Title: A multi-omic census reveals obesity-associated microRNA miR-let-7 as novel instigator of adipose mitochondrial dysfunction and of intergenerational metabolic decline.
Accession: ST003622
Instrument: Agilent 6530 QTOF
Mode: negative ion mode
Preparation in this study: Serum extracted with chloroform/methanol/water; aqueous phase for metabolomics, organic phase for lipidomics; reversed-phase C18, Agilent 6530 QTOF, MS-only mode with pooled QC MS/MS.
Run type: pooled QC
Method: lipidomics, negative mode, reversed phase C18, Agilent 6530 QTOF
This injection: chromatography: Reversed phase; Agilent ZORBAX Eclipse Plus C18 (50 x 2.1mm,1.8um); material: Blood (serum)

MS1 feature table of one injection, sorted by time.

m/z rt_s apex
422.149 89 1.3e3
155.010 89 1.9e3
423.149 89 1.5e3
158.941 89 1.5e3
253.034 89 1.2e3
113.074 90 2.8e3
233.031 90 2.5e3
311.177 91 1.1e3
132.871 92 1.4e3
387.275 92 2.0e3
359.003 92 1.3e3
375.180 93 1.1e3
703.005 93 1.4e3
430.160 93 1.2e3
202.035 93 1.2e3
425.273 94 2.2e3
155.006 94 1.9e3
436.285 94 1.4e3
255.015 94 1.3e3
381.241 94 1.2e3
586.350 95 1.1e3
353.206 96 2.3e3
225.007 96 2.0e3
217.127 96 2.3e3
422.153 96 1.5e3
397.233 96 1.5e3
585.349 97 2.4e3
331.192 97 1.8e3
389.195 98 1.6e3
423.154 98 1.4e3
454.120 98 1.1e3
566.383 98 1.9e3
283.039 98 1.6e3
277.186 98 1.4e3
292.032 98 1.4e3
422.149 98 1.2e3
171.100 99 1.1e3
113.074 100 2.7e3
291.014 100 1.6e3
482.156 100 1.2e3
158.942 101 1.6e3
195.089 101 1.6e3
621.003 101 1.6e3
213.189 101 1.6e3
197.967 102 2.3e3
378.099 102 1.2e3
202.034 102 1.1e3
309.179 102 2.9e3
130.948 102 1.3e3
225.009 103 2.3e3
337.226 103 1.2e3
441.258 103 1.1e3
421.160 103 2.9e3
146.975 103 1.3e3
431.180 103 1.1e3
397.230 104 1.3e3
374.997 104 2.6e3
217.125 104 2.2e3
376.105 104 2.1e3
240.980 104 1.1e3
221.015 105 1.5e3
430.158 105 1.4e3
423.275 105 1.4e3
101.006 105 1.8e3
541.321 106 1.9e3
219.007 106 1.6e3
358.998 106 1.5e3
500.178 107 1.4e3
401.139 108 2.0e3
277.187 108 1.5e3
431.172 108 1.1e3
197.053 109 1.9e3
171.137 109 1.3e3
608.389 109 1.4e3
292.032 110 2.0e3
195.090 110 1.6e3
829.391 110 1.4e3
337.235 110 1.2e3
1187.741 110 3.0e3
181.012 110 1.5e3
269.099 110 1.4e3
255.013 110 1.3e3
375.178 110 1.2e3
823.372 110 1.2e3
358.299 111 2.5e3
155.006 111 2.2e3
292.027 111 1.8e3
172.035 111 1.4e3
560.334 111 1.4e3
559.339 111 1.3e3
497.293 111 1.2e3
640.342 111 1.2e3
269.250 111 1.2e3
636.352 111 2.9e3
475.214 111 2.5e3
1269.743 111 1.8e3
762.357 111 1.4e3
419.256 111 1.2e3
353.208 111 1.2e3
352.215 111 1.2e3
275.204 111 2.7e3
642.398 111 1.8e3
283.036 111 1.7e3
1188.744 111 1.7e3
568.362 111 1.6e3
209.008 111 1.3e3
612.390 111 1.2e3
828.389 112 3.0e3
822.372 112 2.9e3
301.006 112 2.3e3
904.372 112 2.2e3
240.981 112 1.2e3
212.105 112 1.1e3
221.024 112 2.6e3
105.021 112 1.4e3
375.184 112 1.4e3
340.129 113 2.1e3
333.206 113 1.7e3
910.391 113 1.6e3
300.010 113 1.6e3
303.004 113 1.3e3
203.032 113 1.3e3
383.179 113 1.1e3
217.126 113 2.2e3
333.209 113 1.8e3
101.005 113 1.8e3
643.390 113 1.5e3
269.092 113 1.5e3
157.087 114 1.1e3
113.074 114 2.7e3
437.293 114 2.2e3
195.086 114 1.7e3
431.179 114 1.3e3
306.030 115 2.0e3
335.038 115 1.8e3
305.218 115 1.6e3
223.144 115 1.2e3
179.059 116 2.4e3
291.012 116 2.1e3
353.210 116 1.5e3
461.293 116 1.4e3
291.203 116 1.3e3
381.221 116 1.2e3
373.015 117 1.7e3
562.315 117 3.0e3
239.204 117 2.2e3
155.006 117 2.0e3
299.206 117 1.7e3
202.035 117 1.1e3
255.016 117 1.1e3
299.202 118 1.6e3
301.011 118 1.5e3
430.160 118 1.5e3
241.221 119 1.6e3
456.998 119 1.8e3
241.220 119 1.5e3
482.156 119 1.2e3
202.040 119 1.2e3
423.150 120 1.5e3
422.143 120 1.6e3
113.074 121 2.9e3
335.039 121 1.5e3
421.259 121 1.1e3
174.006 122 3.0e3
240.979 122 1.1e3
219.005 122 1.3e3
397.230 123 1.5e3
195.088 124 1.5e3
300.015 124 1.5e3
234.979 124 1.3e3
314.083 124 1.2e3
219.009 125 1.6e3
631.202 125 1.5e3
335.038 125 1.3e3
339.218 125 1.1e3
385.194 126 1.8e3
549.199 126 1.2e3
363.178 126 2.0e3
555.217 126 1.7e3
467.195 126 1.6e3
291.206 126 1.4e3
269.250 126 1.1e3
467.201 127 1.7e3
599.363 127 1.2e3
101.004 127 1.8e3
134.869 127 1.5e3
422.147 128 1.6e3
312.182 128 1.5e3
158.942 128 1.5e3
171.102 128 1.4e3
253.035 128 1.3e3
325.187 128 1.2e3
983.012 128 1.1e3
384.316 128 2.1e3
359.002 128 1.4e3
384.313 129 2.3e3
282.257 129 1.1e3
423.152 129 1.8e3
397.227 130 1.4e3
448.179 130 1.1e3
218.935 131 1.5e3
301.007 131 1.3e3
709.023 132 1.1e3
197.967 132 2.7e3
279.236 133 2.4e3
181.074 133 1.8e3
539.001 133 1.8e3
101.005 133 1.8e3
225.005 133 2.6e3
217.126 133 2.3e3
430.161 133 1.2e3
146.974 134 1.4e3
448.175 134 1.2e3
299.262 134 1.9e3
300.014 134 1.2e3
221.018 135 1.5e3
621.003 136 1.4e3
203.032 136 1.1e3
441.235 137 3.0e3
401.138 137 1.6e3
523.235 137 1.6e3
101.008 137 1.6e3
305.219 137 1.3e3
435.207 137 1.1e3
225.007 137 2.2e3
282.255 137 1.4e3
234.980 137 1.3e3
269.094 137 1.1e3
218.935 138 1.6e3
300.012 138 1.3e3
373.019 138 1.3e3
383.227 139 1.7e3
265.216 140 1.3e3
441.240 141 2.2e3
300.016 141 1.2e3
375.185 141 1.1e3
383.222 141 1.7e3
151.002 142 1.7e3
283.042 142 1.3e3
101.005 142 2.0e3
219.008 143 1.3e3
375.193 143 1.2e3
209.008 143 1.2e3
347.154 143 1.1e3
256.239 144 2.3e3
146.974 144 1.2e3
693.431 145 2.8e3
549.313 145 2.3e3
1174.220 145 1.4e3
447.232 145 1.2e3
195.083 145 1.1e3
741.510 145 2.0e3
601.283 145 1.9e3
775.435 145 1.7e3
395.242 145 1.4e3
171.139 145 1.3e3
433.204 145 1.3e3
769.416 145 1.2e3
577.321 146 2.7e3
321.207 146 2.1e3
687.416 146 1.5e3
477.241 146 1.2e3
851.419 146 1.2e3
533.299 146 1.1e3
733.206 146 1.1e3
351.202 146 2.7e3
365.234 146 2.5e3
629.314 146 2.4e3
639.403 146 2.1e3
321.210 146 2.1e3
471.198 146 2.0e3
739.220 146 1.8e3
523.263 146 1.6e3
711.313 146 1.5e3
325.210 146 1.4e3
821.223 146 1.3e3
823.516 146 1.1e3
311.178 147 2.1e3
663.235 147 1.7e3
349.212 147 1.4e3
486.236 147 1.1e3
594.352 147 1.1e3
239.000 147 1.1e3
311.175 147 2.5e3
155.004 147 2.0e3
431.183 147 1.1e3
391.262 148 2.8e3
171.101 148 1.7e3
551.290 148 1.4e3
352.215 148 1.3e3
253.040 148 1.2e3
291.202 148 1.6e3
441.248 148 1.3e3
482.154 148 1.1e3
381.235 150 1.1e3
539.000 150 1.6e3
218.938 150 1.2e3
377.095 150 1.2e3
655.423 151 2.2e3
239.062 151 1.3e3
403.124 151 1.2e3
422.147 152 1.8e3
195.086 152 1.2e3
375.182 153 1.1e3
101.937 153 1.3e3
447.208 153 1.1e3
101.008 154 1.7e3
282.257 154 1.4e3
373.017 154 1.1e3
113.075 154 2.7e3
146.976 154 1.3e3
300.014 155 1.4e3
283.035 155 1.3e3
195.090 156 1.2e3
233.032 156 1.8e3
448.178 156 1.4e3
323.222 157 2.3e3
218.936 158 1.5e3
397.230 158 2.2e3
155.007 158 1.6e3
195.086 158 1.2e3
335.036 158 1.2e3
431.181 158 1.1e3
549.327 159 1.1e3
373.013 159 1.5e3
752.511 159 1.4e3
130.948 159 1.3e3
221.017 159 1.1e3
633.037 159 1.1e3
475.217 160 1.2e3
425.259 160 1.1e3
235.136 160 1.1e3
423.155 161 1.7e3
381.234 161 1.4e3
305.217 162 2.3e3
325.190 162 1.3e3
671.268 162 2.6e3
401.135 162 1.4e3
709.021 162 1.4e3
221.012 162 1.2e3
734.502 163 2.0e3
217.127 163 1.7e3
158.941 163 1.6e3
283.038 163 1.2e3
101.005 163 2.1e3
291.204 163 2.1e3
300.012 164 1.3e3
422.154 164 1.6e3
417.232 164 1.4e3
523.361 164 1.3e3
778.530 165 1.6e3
497.291 165 1.3e3
523.364 165 1.2e3
689.249 165 2.2e3
441.254 165 1.7e3
253.035 165 1.4e3
915.531 165 1.3e3
294.183 165 1.1e3
277.203 166 1.5e3
847.240 166 1.3e3
415.305 166 2.2e3
903.453 166 2.0e3
375.218 166 1.8e3
771.254 166 1.4e3
909.471 166 1.3e3
511.228 166 1.2e3
347.222 167 2.6e3
821.480 167 2.5e3
620.370 167 1.9e3
1200.234 167 1.9e3
473.266 167 1.7e3
503.251 167 1.6e3
883.678 167 1.6e3
429.229 167 1.6e3
621.362 167 1.5e3
541.224 167 1.2e3
900.529 167 1.2e3
573.245 167 2.9e3
827.466 167 2.8e3
497.217 167 2.6e3
459.217 167 2.3e3
608.250 167 1.8e3
765.236 167 1.7e3
657.437 167 1.6e3
1038.735 167 1.6e3
666.428 167 1.5e3
965.679 167 1.5e3
339.200 167 1.4e3
655.247 167 1.4e3
433.332 167 1.3e3
239.095 167 1.2e3
1047.682 167 1.2e3
793.462 168 2.5e3
677.454 168 2.0e3
490.282 168 1.5e3
1014.676 168 1.3e3
501.203 168 1.2e3
1013.676 168 1.2e3
848.530 168 1.2e3
413.216 168 1.1e3
